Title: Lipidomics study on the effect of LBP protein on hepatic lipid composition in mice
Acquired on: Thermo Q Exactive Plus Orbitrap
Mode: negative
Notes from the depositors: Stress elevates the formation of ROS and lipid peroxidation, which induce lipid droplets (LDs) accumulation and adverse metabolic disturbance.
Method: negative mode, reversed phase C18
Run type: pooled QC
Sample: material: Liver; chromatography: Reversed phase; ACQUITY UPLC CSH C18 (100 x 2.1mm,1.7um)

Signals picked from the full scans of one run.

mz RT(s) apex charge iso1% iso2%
546.2780 136 3.0e6 1 24 -
655.4182 145 1.9e6 1 41 10
554.3430 146 1.9e6 1 27 5
466.2909 154 1.4e6 1 23 5
694.4265 158 1.8e6 1 40 9
316.7369 164 2.3e6 - - -
318.7351 165 1.1e6 - - -
636.3460 173 5.5e6 1 32 8
704.3328 173 2.0e6 1 31 -
698.3158 173 1.5e6 1 26 6
568.3583 175 7.6e7 1 31 6
508.3374 175 1.7e6 1 30 7
1091.7201 175 1.5e6 1 62 21
395.2175 179 1.0e6 1 27 -
594.3742 180 1.3e6 1 34 9
1003.6681 181 1.2e6 1 47 18
961.6217 184 1.6e6 1 62 15
224.8016 184 1.3e6 - - -
480.3062 186 1.7e8 1 26 5
327.2306 186 1.3e7 1 25 3
983.6032 186 1.1e6 1 45 18
548.2934 187 9.4e6 1 27 5
265.1460 187 3.2e6 1 12 -
610.2640 187 1.5e6 1 29 -
616.2812 188 2.8e6 1 28 7
684.2682 188 1.1e6 1 31 -
678.2511 188 1.1e6 1 36 -
506.3217 190 2.6e6 1 29 -
667.5293 194 1.1e6 1 38 -
303.2309 197 1.1e7 1 21 2
378.9160 199 1.2e6 - - -
279.2311 213 1.9e6 1 20 2
464.3116 214 1.1e6 1 26 -
313.2728 216 1.2e6 1 20 -
318.7351 231 1.2e6 - - -
316.7370 232 2.6e6 - - -
465.3014 250 2.1e7 1 30 3
533.2885 250 2.7e6 1 32 5
596.3904 254 1.3e6 1 29 7
508.3377 271 1.4e6 1 25 4
467.3172 274 1.2e6 1 32 -
255.2311 274 1.2e6 1 15 -
281.2467 288 2.7e6 1 20 2
265.1461 288 2.3e6 1 13 5
723.5920 288 1.4e6 1 43 11
736.5154 315 2.3e6 1 48 13
865.4977 354 1.4e7 1 55 17
933.4855 354 1.6e6 1 55 16
443.2446 355 1.4e6 1 32 10
605.4027 365 2.8e6 1 39 8
791.4829 365 1.1e6 1 53 12
841.4981 371 3.1e6 1 55 17
913.5789 375 1.5e6 1 55 -
867.5134 375 1.2e6 1 57 17
265.1461 375 1.1e6 1 15 -
915.5938 377 3.3e6 1 65 21
961.6000 377 3.1e6 1 63 23
951.5712 377 2.6e6 1 60 46
1043.5066 377 1.1e6 1 61 23
602.4429 378 2.8e6 1 35 -
560.4321 378 1.7e6 1 34 -
817.4983 381 9.8e6 1 52 16
885.4854 381 1.1e6 1 53 16
604.4584 389 4.8e6 1 37 8
764.5462 390 3.3e6 1 48 15
793.4984 397 1.9e6 1 50 16
867.5133 399 2.9e6 1 54 17
843.5133 399 1.2e6 1 56 17
574.4477 405 6.4e6 1 36 6
616.4582 405 1.4e6 1 36 8
769.4984 407 2.1e6 1 47 14
855.4983 408 1.2e6 1 52 16
618.4738 416 4.8e6 1 38 7
831.4982 419 1.0e6 1 40 11
803.1926 422 1.1e6 1 71 59
881.5138 423 2.0e6 1 47 14
855.4982 424 2.1e6 1 49 -
822.5244 427 1.4e6 1 50 17
872.5401 430 1.2e6 1 57 18
604.4584 431 1.0e6 1 41 -
819.5137 433 1.6e7 1 54 14
887.5003 433 1.9e6 1 56 16
857.5135 434 1.0e6 1 54 13
922.5556 437 1.4e6 1 58 17
618.4740 437 1.1e6 1 41 -
850.5434 441 1.3e6 1 28 8
446.3736 442 1.1e6 1 32 -
745.4985 444 1.1e6 1 46 13
734.4733 446 1.2e6 1 44 12
822.5253 448 4.9e6 1 49 -
890.5118 448 1.0e6 1 49 -
795.5139 449 5.6e6 1 53 15
784.4879 449 1.0e6 1 51 13
769.4981 451 2.6e6 1 50 -
630.4738 451 9.7e5 1 35 -
588.4632 452 1.7e7 1 37 7
881.5134 452 1.5e7 1 53 16
824.5400 452 6.5e6 1 48 12
949.5011 452 1.5e6 1 55 17
848.5396 456 2.1e7 1 53 17
898.5551 456 1.1e7 1 58 19
916.5269 456 2.5e6 1 50 19
966.5427 456 1.3e6 1 61 23
655.4176 458 3.7e6 1 45 10
771.5134 459 1.5e7 1 46 13
907.5304 460 1.8e6 1 60 17
632.4891 462 2.9e6 1 40 8
828.4747 462 2.6e6 1 48 18
745.5455 462 1.6e6 1 41 10
806.4929 463 1.9e7 1 51 15
896.4615 463 1.3e6 1 52 16
798.5248 467 5.5e6 1 48 13
832.5085 467 1.7e6 - - -
734.4724 467 1.5e6 1 53 -
925.5008 470 5.2e6 1 50 17
993.4870 470 1.0e6 1 65 -
857.5130 471 1.5e8 1 51 15
874.5549 471 2.2e7 1 52 16
214.3782 471 1.7e6 2 14 -
231.9297 471 1.7e6 - - -
1716.0302 471 1.1e6 1 93 -
942.5427 473 1.4e6 1 58 17
810.5037 474 3.2e6 1 54 14
760.4877 475 2.8e7 1 48 12
824.5401 475 2.3e7 1 51 14
821.5292 475 5.8e6 1 48 15
828.4749 475 2.0e6 1 45 -
892.5263 475 1.7e6 1 50 -
797.5293 477 3.5e6 - - -
883.5287 478 8.1e7 1 50 16
848.5397 478 7.3e6 1 57 -
951.5167 478 2.9e6 1 49 18
602.4790 478 1.5e6 1 41 -
774.5245 479 1.0e7 1 45 13
833.5138 481 6.0e7 1 48 15
782.4932 481 1.3e7 1 48 14
901.5005 481 2.2e6 1 57 20
664.4161 482 1.0e6 - - -
719.4826 484 2.1e6 1 44 11
836.5399 485 4.6e6 1 52 14
877.2104 485 2.9e6 1 85 67
808.5085 485 2.3e6 1 51 -
868.5267 486 3.8e6 1 46 10
239.0578 486 1.2e6 - - -
800.5401 488 4.9e7 1 49 13
859.5289 488 1.7e7 1 50 15
769.4979 488 2.2e6 1 44 -
900.5709 488 1.2e6 1 56 20
733.5458 489 2.2e6 1 43 12
850.5551 490 6.8e7 1 52 16
786.5034 490 1.4e7 1 50 15
918.5425 490 3.4e6 1 57 18
824.5401 493 3.5e7 1 49 -
892.5268 493 2.2e6 1 52 -
862.5544 493 1.3e6 1 56 22
736.4879 494 3.3e7 1 47 12
804.4752 496 2.6e6 1 44 -
760.4877 497 1.1e7 1 47 15
602.4791 497 4.3e6 1 37 8
823.5450 497 2.8e6 - - -
745.4982 498 2.6e7 1 44 12
859.5289 498 2.5e7 1 48 15
694.4260 498 1.4e6 1 42 10
813.4855 498 1.3e6 1 42 -
664.4156 498 1.2e6 1 33 -
826.5556 503 5.9e7 1 51 15
894.5424 503 4.8e6 1 54 13
748.4871 504 4.9e6 1 45 12
812.5415 504 4.7e6 1 53 14
771.5136 504 2.6e6 1 43 -
871.5291 505 1.3e7 1 49 16
885.5446 505 7.2e6 1 51 16
712.4881 507 1.6e7 1 44 10
1191.7628 507 1.8e6 1 75 29
915.5940 507 1.7e6 1 54 22
780.4754 507 1.3e6 1 44 -
876.5709 508 6.0e6 1 58 22
762.5034 509 2.8e7 1 49 12
830.4907 509 2.7e6 1 52 13
773.5292 511 1.8e7 1 44 11
838.5555 511 2.7e6 1 58 16
804.4752 511 1.6e6 1 47 -
897.5447 511 1.3e6 1 49 16
736.4880 512 1.8e7 1 44 12
774.5027 512 1.6e6 1 69 19
800.5401 513 4.5e7 1 48 14
868.5270 513 4.0e6 1 44 13
815.5266 513 3.2e6 1 48 20
936.5148 513 9.8e5 1 41 -
788.5411 515 8.4e6 1 43 -
847.5294 516 1.0e6 1 61 -
918.5427 518 4.0e6 1 57 18
850.5547 520 4.1e8 1 53 17
1656.1117 520 8.9e6 1 112 61
212.6387 520 4.7e6 2 16 -
212.8895 520 2.5e6 - - -
212.6452 520 2.1e6 2 16 -
212.8960 520 1.1e6 - - -
791.5365 520 9.7e5 - - -
909.5447 523 1.3e7 1 55 17
814.5580 524 2.0e6 - - -
876.5708 526 6.7e7 1 55 16
944.5579 526 2.4e6 1 50 -
747.5616 528 5.5e7 1 46 12
738.5039 528 2.2e7 1 47 12
788.5188 528 1.4e7 1 48 -
531.3462 528 2.0e6 1 34 -
815.5542 528 2.0e6 1 51 22
744.4933 528 1.9e6 1 63 25
773.5299 528 1.8e6 - - -
812.5193 528 1.7e6 1 51 -
799.5464 528 1.5e6 - - -
616.4948 528 1.3e6 1 43 -
720.4934 528 1.1e6 - - -
894.5439 528 1.0e6 - - -
762.5033 530 3.1e7 1 49 14
750.5014 530 2.0e7 1 46 12
557.4540 530 1.8e6 1 45 -
736.4885 530 1.7e6 1 56 -
883.5285 530 1.0e6 1 57 -
834.5243 531 2.0e8 1 59 18
885.5446 531 1.7e7 - - -
712.4882 531 8.5e6 1 42 13
685.4773 531 4.6e6 1 46 13
265.1460 531 4.5e6 1 13 -
208.6310 531 2.3e6 2 18 -
559.4698 531 2.1e6 1 49 12
860.5365 531 2.0e6 - - -
208.6373 531 1.1e6 2 14 -
790.5344 532 1.6e7 1 55 16
856.5057 532 4.8e6 1 62 30
723.4930 532 4.0e6 1 44 -
759.5135 532 2.7e6 1 34 17
924.4941 532 1.9e6 1 46 -
231.9297 532 1.8e6 - - -
208.8819 532 1.3e6 - - -
823.5452 532 1.0e6 1 66 -
902.5117 532 9.8e5 1 68 -
873.5446 534 4.1e6 1 64 14
902.5868 535 1.2e6 1 55 -
776.5402 536 4.3e7 1 47 12
894.5422 538 1.9e6 1 51 -
766.5327 539 1.2e6 - - -
1772.0924 539 9.8e5 - - -
885.5441 540 4.1e8 1 54 16
826.5555 540 2.9e8 1 51 14
221.3860 540 4.8e6 2 16 -
1667.1013 540 4.1e6 1 96 63
1608.1097 540 3.9e6 1 102 51
206.6387 540 3.3e6 2 15 -
221.6368 540 2.6e6 - - -
221.3930 540 2.2e6 2 15 -
206.8896 540 1.7e6 - - -
206.6450 540 1.5e6 2 34 -
221.6437 540 1.1e6 - - -
762.5031 541 3.1e8 1 48 13
1544.0585 541 7.3e6 1 87 43
1526.0112 541 2.9e6 1 123 56
1649.0550 541 2.9e6 1 92 55
911.5606 542 2.9e6 1 61 -
830.4917 542 1.3e6 - - -
951.2294 544 2.8e6 1 78 77
313.0763 544 1.3e6 - - -
1570.0753 545 1.1e6 1 132 78
788.5191 547 1.4e8 1 51 14
852.5709 547 8.9e7 1 54 15
856.5068 547 1.9e6 - - -
864.5710 547 1.9e6 - - -
920.5592 547 1.2e6 - - -
213.1427 547 9.7e5 - - -
747.5140 548 3.2e7 1 47 12
1547.0787 549 1.3e6 - - -
876.5715 549 1.2e6 - - -
1611.1301 549 1.1e6 - - -
810.5239 550 5.9e7 1 48 15
861.5447 550 2.5e7 1 54 17
1568.0821 550 1.4e6 1 71 -
802.5553 552 5.3e8 1 49 14
1560.1121 552 1.6e7 1 98 47
200.6388 552 5.8e6 2 14 -
200.8895 552 2.9e6 - - -
742.5348 552 2.7e6 1 46 -
200.6447 552 2.6e6 2 14 -
200.8956 552 1.2e6 - - -
836.5390 553 2.0e6 1 46 17
870.5419 554 3.0e6 1 47 15
794.5315 554 1.2e6 1 62 -
864.5714 555 4.8e6 1 54 19
878.5853 555 2.1e6 - - -
1586.1261 555 2.0e6 1 82 45
814.5325 555 1.9e6 1 49 -
797.5294 555 1.9e6 1 46 -
828.5709 557 9.9e7 1 49 14
744.5585 557 2.5e6 1 52 -
749.5766 557 2.3e6 1 50 -
207.1426 557 1.2e6 - - -
1612.1411 557 9.8e5 1 81 -
688.4879 558 4.6e6 1 42 -
896.5576 558 2.0e6 1 37 -
1522.0760 560 2.4e6 1 96 50
738.5033 561 3.1e8 1 46 12
1478.0137 561 6.2e6 1 88 44
806.4912 561 3.6e6 1 49 16
1175.7688 561 1.3e6 1 72 40
786.5244 562 4.2e6 1 44 -
1504.0290 563 2.4e6 1 78 41
899.5595 563 1.4e6 - - -
776.5160 563 1.4e6 1 43 -
840.5716 565 3.2e6 1 51 -
764.5187 566 2.3e8 1 48 13
773.5289 566 9.8e6 1 45 15
911.5606 566 5.5e6 1 56 16
832.5061 566 4.0e6 1 53 -
1530.0448 566 3.7e6 1 95 44
231.9297 566 1.1e6 - - -
887.5600 568 8.6e7 1 51 16
852.5709 568 2.2e7 1 56 -
790.5311 568 2.5e6 - - -
221.8900 568 9.9e5 2 17 -
1548.0895 569 1.6e6 1 108 49
828.5709 570 1.4e8 1 51 15
896.5580 570 2.6e6 1 51 17
1612.1412 570 1.9e6 1 101 42
207.1426 570 1.6e6 2 16 -
1498.0748 571 2.1e6 1 87 44
810.5617 571 1.5e6 1 45 -
714.5034 573 1.5e8 1 44 11
746.5086 573 2.1e7 1 46 13
790.5572 573 6.0e6 1 52 12
782.4906 573 3.1e6 1 47 11
1430.0144 573 1.8e6 1 84 -
899.5603 574 1.0e7 1 53 17
854.5865 575 2.3e7 1 51 16
840.5712 575 1.3e7 1 51 16
776.5187 575 1.1e7 1 55 13
740.5192 578 1.3e8 1 46 12
772.5243 578 7.0e6 1 51 -
836.5395 578 2.9e6 1 58 20
1482.0449 578 1.5e6 1 90 46
866.5870 578 9.7e5 1 51 -
812.5396 580 5.5e6 1 46 14
808.5068 580 5.0e6 1 48 -
568.4915 581 2.9e6 1 39 9
559.4694 582 1.1e6 1 37 -
812.5772 584 5.0e6 1 46 15
799.5451 584 1.0e6 1 52 24
748.5244 585 3.3e6 1 51 15
832.5065 585 3.2e6 1 48 -
752.5196 585 2.7e6 1 45 -
824.5407 585 1.0e6 1 49 -
764.5190 586 4.4e7 1 48 -
913.5764 586 8.9e6 1 56 18
838.5920 586 5.6e6 1 54 12
884.5595 586 9.8e5 - - -
816.5719 588 1.6e7 1 50 12
887.5599 589 2.0e7 1 52 17
878.5863 590 1.5e8 1 55 17
946.5742 590 3.6e6 1 58 21
1712.1741 590 2.2e6 1 108 60
219.6466 590 1.8e6 2 16 -
904.6023 593 2.8e6 1 62 19
722.5088 595 5.5e7 1 45 12
790.5346 595 6.8e6 1 53 -
842.5869 595 1.4e6 1 43 -
752.5192 596 2.7e7 1 47 12
766.5347 596 2.0e7 1 47 13
790.4956 596 1.8e6 1 46 -
788.5770 596 1.4e6 1 43 9
748.5244 597 1.6e7 1 47 12
834.5231 597 1.6e6 1 52 -
820.5072 597 1.6e6 1 56 -
838.5552 598 3.5e6 1 53 17
846.5433 600 4.8e6 1 48 15
1025.2484 600 3.9e6 1 96 88
223.0264 600 1.0e6 - - -
778.5556 601 1.1e8 1 46 12
1512.1129 601 1.9e6 1 99 45
774.5406 603 1.5e6 1 49 14
775.5931 604 1.1e7 1 50 13
863.5603 604 3.8e6 1 51 15
1538.1271 604 1.3e6 1 103 -
872.5583 605 4.9e6 1 47 13
724.5243 605 2.4e6 1 42 14
842.5870 605 2.1e6 1 53 21
1564.1435 607 9.7e6 1 100 51
744.5508 607 2.2e6 1 49 10
804.5709 608 3.8e8 1 49 13
201.1426 608 4.2e6 2 13 -
913.5757 608 3.4e6 1 55 20
728.5195 608 3.2e6 1 49 12
201.3935 608 2.1e6 - - -
698.5087 608 2.0e6 1 54 -
201.1487 608 1.9e6 2 14 -
750.5401 608 1.4e6 1 43 -
805.6637 608 1.1e6 - - -
1614.1581 609 4.5e6 1 99 60
1550.1065 610 1.8e6 1 107 49
854.5090 610 1.3e6 - - -
854.5865 612 2.6e8 1 53 15
790.5349 612 1.8e8 1 52 14
